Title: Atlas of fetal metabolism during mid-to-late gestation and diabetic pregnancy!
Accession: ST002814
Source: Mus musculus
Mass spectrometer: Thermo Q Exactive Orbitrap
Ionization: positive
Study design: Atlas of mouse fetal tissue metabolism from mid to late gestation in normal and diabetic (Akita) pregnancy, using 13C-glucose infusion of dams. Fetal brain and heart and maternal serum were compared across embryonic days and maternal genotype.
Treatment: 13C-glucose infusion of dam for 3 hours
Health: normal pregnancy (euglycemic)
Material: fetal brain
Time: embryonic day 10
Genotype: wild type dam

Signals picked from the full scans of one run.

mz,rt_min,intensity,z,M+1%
171.105,24.99,5.2e3,-,-
230.211,24.99,3.2e3,-,-
212.062,25.04,2.8e4,-,-
212.130,25.04,1.7e4,-,-
257.221,25.04,4.2e3,-,-
195.113,25.04,3.4e3,-,-
140.070,25.10,4.3e3,-,-
230.130,25.10,3.7e3,-,-
299.257,25.22,4.5e3,-,-
223.169,25.22,4.0e3,-,-
152.070,25.22,3.5e3,-,-
230.247,25.29,6.0e4,1,15
212.174,25.35,2.9e4,-,-
304.299,25.35,1.4e4,-,-
138.055,25.35,4.0e3,-,-
154.122,25.35,3.7e3,-,-
143.070,25.35,3.7e3,-,-
113.060,25.40,4.5e3,-,-
231.158,25.40,4.2e3,-,-
280.154,25.40,3.9e3,-,-
167.081,25.40,3.6e3,-,-
194.154,25.46,7.6e3,-,-
347.195,25.46,4.0e3,-,-
164.128,25.46,3.6e3,-,-
330.217,25.46,3.6e3,-,-
212.074,25.52,7.9e3,-,-
212.118,25.52,7.3e3,-,-
171.105,25.52,6.7e3,-,-
409.243,25.52,6.5e3,-,-
164.136,25.52,4.1e3,-,-
462.145,25.52,3.4e3,-,-
333.188,25.52,3.4e3,-,-
208.108,25.52,3.3e3,-,-
243.195,25.58,4.5e3,-,-
219.195,25.58,4.4e3,-,-
287.221,25.58,4.3e3,-,-
241.144,25.58,4.1e3,-,-
87.045,25.58,4.0e3,-,-
380.336,25.58,3.9e3,-,-
141.066,25.58,3.4e3,-,-
212.135,25.64,6.2e3,-,-
91.055,25.64,5.9e3,-,-
239.128,25.64,5.5e3,-,-
410.183,25.64,4.5e3,-,-
238.199,25.64,4.3e3,-,-
240.135,25.64,4.2e3,-,-
202.216,25.70,3.0e4,-,-
228.268,25.70,8.8e3,-,-
341.217,25.70,5.4e3,-,-
343.205,25.70,4.7e3,-,-
242.175,25.70,4.2e3,-,-
251.127,25.77,4.4e3,-,-
170.081,25.77,4.0e3,-,-
119.086,25.82,4.4e3,-,-
468.388,25.82,4.0e3,-,-
264.252,25.82,3.9e3,-,-
212.010,25.88,2.8e4,-,-
171.171,25.88,1.2e4,-,-
171.106,25.88,6.1e3,-,-
177.086,25.94,4.4e3,-,-
421.321,25.94,4.3e3,-,-
344.033,25.94,3.7e3,-,-
212.127,26.00,3.8e4,-,-
212.114,26.00,5.3e3,-,-
224.091,26.00,4.9e3,-,-
153.050,26.00,4.1e3,-,-
164.128,26.00,3.9e3,-,-
171.123,26.00,3.8e3,-,-
212.138,26.12,1.0e4,-,-
171.120,26.12,8.0e3,-,-
215.157,26.12,4.8e3,-,-
212.053,26.18,9.8e3,-,-
171.055,26.18,8.9e3,-,-
204.086,26.18,3.7e3,-,-
167.081,26.24,3.9e3,-,-
123.117,26.24,3.9e3,-,-
171.053,26.30,1.2e4,-,-
200.237,26.30,8.5e3,-,-
171.105,26.30,6.5e3,-,-
213.195,26.30,6.2e3,-,-
214.216,26.30,6.1e3,-,-
208.934,26.30,4.5e3,-,-
319.166,26.30,3.9e3,-,-
229.126,26.36,4.7e3,-,-
343.205,26.36,4.5e3,-,-
155.081,26.36,4.4e3,-,-
170.081,26.36,3.9e3,-,-
159.065,26.36,3.6e3,-,-
158.190,26.41,3.9e4,1,11
174.185,26.41,6.5e3,-,-
198.055,26.41,4.2e3,-,-
239.098,26.47,3.9e3,-,-
184.097,26.47,3.5e3,-,-
226.159,26.47,3.4e3,-,-
190.144,26.53,4.4e3,-,-
186.221,26.59,3.9e4,1,12
212.063,26.59,3.2e4,-,-
239.041,26.59,4.8e3,-,-
309.180,26.59,4.6e3,-,-
198.149,26.59,4.2e3,-,-
